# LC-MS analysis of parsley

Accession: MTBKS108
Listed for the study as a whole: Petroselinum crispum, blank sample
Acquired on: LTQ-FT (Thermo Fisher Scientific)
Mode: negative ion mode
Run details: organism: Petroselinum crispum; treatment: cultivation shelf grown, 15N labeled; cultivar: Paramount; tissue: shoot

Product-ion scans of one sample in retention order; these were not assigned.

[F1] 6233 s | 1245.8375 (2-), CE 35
1214.6765:100 916.7683:55 771.7788:80 622.4834:45

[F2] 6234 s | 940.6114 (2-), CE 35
926.4454:16 925.1015:8 924.4597:100 923.3754:75 920.8174:45 905.3683:4 899.9142:9 897.2109:3 883.3370:5 865.7282:5 857.1782:20 831.1412:24 809.5657:6 807.1026:11 795.3514:16 739.2700:5 688.1631:9 685.6985:7 648.5466:6 610.2507:16 445.3962:7 428.8836:4

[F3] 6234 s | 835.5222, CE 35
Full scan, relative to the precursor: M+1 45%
820.5428:23 819.8001:24 818.4058:11 817.2605:26 806.5439:7 805.6658:6 804.2304:5 803.6264:6 799.8998:7 791.6296:19 789.6163:80 788.6355:100 787.5048:10 781.4855:26 780.7062:10 779.9830:16 779.1965:9 763.9728:6 761.7652:6 733.0799:5 722.3001:5 718.8256:5 688.6671:7 648.7220:7 628.0497:5 582.3456:6 454.6913:6 421.1562:8

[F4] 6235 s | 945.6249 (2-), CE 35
929.4962:36 928.6723:100 908.4799:45 904.8854:13 900.6361:6 892.9049:54 884.9773:11 874.3808:29 867.0677:12 862.9013:4 862.1018:22 836.8920:4 813.6380:8 801.7120:6 794.7608:12 754.5889:10 715.2906:19 678.5549:11 616.3553:6 569.3206:10 539.7213:7 452.1004:8 398.1097:13 387.3679:5 335.2414:4

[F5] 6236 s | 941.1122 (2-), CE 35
923.6516:39 922.6846:100 908.6902:43 899.0199:26 897.9092:11 896.0881:19 894.9809:30 894.3005:8 878.8752:13 793.3304:53 779.4745:22 777.4931:31 775.0724:18 741.6400:38 688.5787:36 684.8400:10 421.3648:20 397.7427:25 266.3102:18

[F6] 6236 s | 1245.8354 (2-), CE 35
1228.9119:100 1203.2328:17 1141.8621:60 926.0990:37 634.3342:85

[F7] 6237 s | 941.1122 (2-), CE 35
941.1071:35 924.9263:18 924.3113:100 923.4252:55 921.2498:9 905.7299:12 904.9200:9 895.7205:58 880.9974:18 876.4998:7 857.0523:23 853.4489:8 836.9045:5 795.6271:6 789.4878:10 776.8620:13 757.1536:7 739.5960:8 731.3775:5 716.1260:17 695.5529:7 686.9056:12 685.9366:6 612.5266:19 531.3463:14 530.4911:13 357.4103:8 299.3657:8

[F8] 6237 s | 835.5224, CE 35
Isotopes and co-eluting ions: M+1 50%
833.5740:3 820.4659:13 819.3937:8 817.7123:20 816.9537:28 801.2931:9 799.7513:3 791.5502:9 790.7816:8 789.6265:100 788.5757:74 780.8469:7 780.0403:3 779.4088:18 776.0521:7 772.1756:4 763.3172:5 731.1638:4 648.0850:3 583.2871:4 559.4792:3 513.1149:4 506.3582:5 503.6904:3 404.9018:4 339.2893:3 277.3057:4 267.0094:4

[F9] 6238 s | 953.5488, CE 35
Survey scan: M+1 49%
937.9663:87 936.3937:11 935.7458:100 934.6514:22 933.0826:46 925.1364:28 917.9275:44 917.0635:12 912.1068:25 909.6224:17 908.7045:92 905.5961:17 904.6412:27 899.7910:33 890.4059:26 874.7051:14 849.2745:19 835.6475:13 825.7402:20 806.6026:30 731.0934:30 715.6660:12 683.3754:14 665.2571:6 656.7209:56 641.0977:16

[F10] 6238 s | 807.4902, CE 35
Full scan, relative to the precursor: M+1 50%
789.9790:8 789.0604:7 775.7845:2 773.8922:3 769.4636:2 763.5880:3 761.4653:61 760.4600:100 758.1426:3 728.8625:2 727.7651:2 715.5797:3 714.7766:2 708.7927:2 634.5425:2 554.6636:5 525.1877:3 523.5274:3 513.2533:18 512.5933:3 483.2745:17 430.4165:2 288.3026:3 277.2975:79 265.2746:28 253.2505:11 247.2764:5 235.1841:4

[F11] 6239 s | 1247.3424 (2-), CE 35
1214.5726:59 904.7751:28 580.3986:100 559.6351:40

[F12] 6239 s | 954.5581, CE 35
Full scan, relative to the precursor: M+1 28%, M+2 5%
939.0097:12 938.0226:55 936.4540:40 935.3151:83 922.8762:15 921.8079:80 911.3127:40 908.5476:26 907.2151:100 892.5566:11 870.0689:12 842.8290:15 827.4389:32 795.9268:16 746.7227:9 745.4776:26 700.7369:47 699.6619:23 675.2170:41 657.1237:19 630.5172:15 624.6440:32 622.0278:8 611.2449:21 534.6486:33 512.2502:13 487.2303:12 469.5402:22
